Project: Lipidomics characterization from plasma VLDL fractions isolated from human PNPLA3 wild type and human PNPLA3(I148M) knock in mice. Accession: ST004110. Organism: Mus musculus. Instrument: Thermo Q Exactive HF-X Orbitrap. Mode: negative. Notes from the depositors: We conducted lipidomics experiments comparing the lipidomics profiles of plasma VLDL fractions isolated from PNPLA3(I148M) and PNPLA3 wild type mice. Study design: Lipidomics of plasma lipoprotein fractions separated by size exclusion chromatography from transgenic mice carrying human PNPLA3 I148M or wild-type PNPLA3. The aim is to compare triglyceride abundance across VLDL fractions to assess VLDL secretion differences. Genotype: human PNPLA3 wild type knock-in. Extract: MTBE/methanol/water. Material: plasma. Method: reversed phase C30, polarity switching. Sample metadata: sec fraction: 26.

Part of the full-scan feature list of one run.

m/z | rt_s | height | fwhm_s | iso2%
311.1476 | 1522 | 1.1e5 | 5 | -
441.1357 | 1522 | 1.0e5 | 13 | -
443.2016 | 1522 | 9.9e4 | 4 | -
255.1098 | 1522 | 9.7e4 | 10 | -
604.8725 | 1522 | 8.9e4 | 6 | -
328.9042 | 1522 | 8.4e4 | 6 | -
270.1209 | 1522 | 8.3e4 | 8 | -
356.1689 | 1522 | 7.7e4 | 4 | -
237.9306 | 1522 | 7.2e4 | 6 | -
361.1486 | 1522 | 7.0e4 | 9 | -
386.1300 | 1523 | 3.1e5 | 8 | -
331.9728 | 1523 | 2.7e5 | 8 | -
371.1686 | 1523 | 2.3e5 | 6 | -
264.9344 | 1523 | 2.0e5 | 4 | -
430.9283 | 1523 | 2.0e5 | 5 | -
327.1426 | 1523 | 1.9e5 | 7 | -
429.1722 | 1523 | 1.9e5 | 10 | -
369.1531 | 1523 | 1.9e5 | 5 | -
356.1195 | 1523 | 1.7e5 | 7 | -
468.8970 | 1523 | 1.6e5 | 5 | -
439.1561 | 1523 | 1.5e5 | 6 | -
401.1410 | 1523 | 1.4e5 | 12 | -
259.1049 | 1523 | 1.4e5 | 10 | -
386.1797 | 1523 | 1.3e5 | 6 | -
427.2058 | 1523 | 1.3e5 | 5 | -
355.1740 | 1523 | 1.3e5 | 6 | -
498.9163 | 1523 | 1.2e5 | 6 | -
301.1525 | 1523 | 1.1e5 | 7 | -
411.2114 | 1523 | 1.1e5 | 5 | -
439.2065 | 1523 | 1.0e5 | 8 | -
361.1846 | 1523 | 1.0e5 | 7 | -
413.1408 | 1523 | 1.0e5 | 10 | -
536.8846 | 1523 | 1.0e5 | 6 | -
453.1715 | 1523 | 9.5e4 | 6 | -
276.1312 | 1523 | 9.2e4 | 4 | -
398.1796 | 1523 | 8.4e4 | 6 | -
349.8751 | 1523 | 8.0e4 | 11 | -
566.9038 | 1523 | 8.0e4 | 5 | -
327.0924 | 1523 | 7.3e4 | 9 | -
368.1382 | 1523 | 7.1e4 | 8 | -
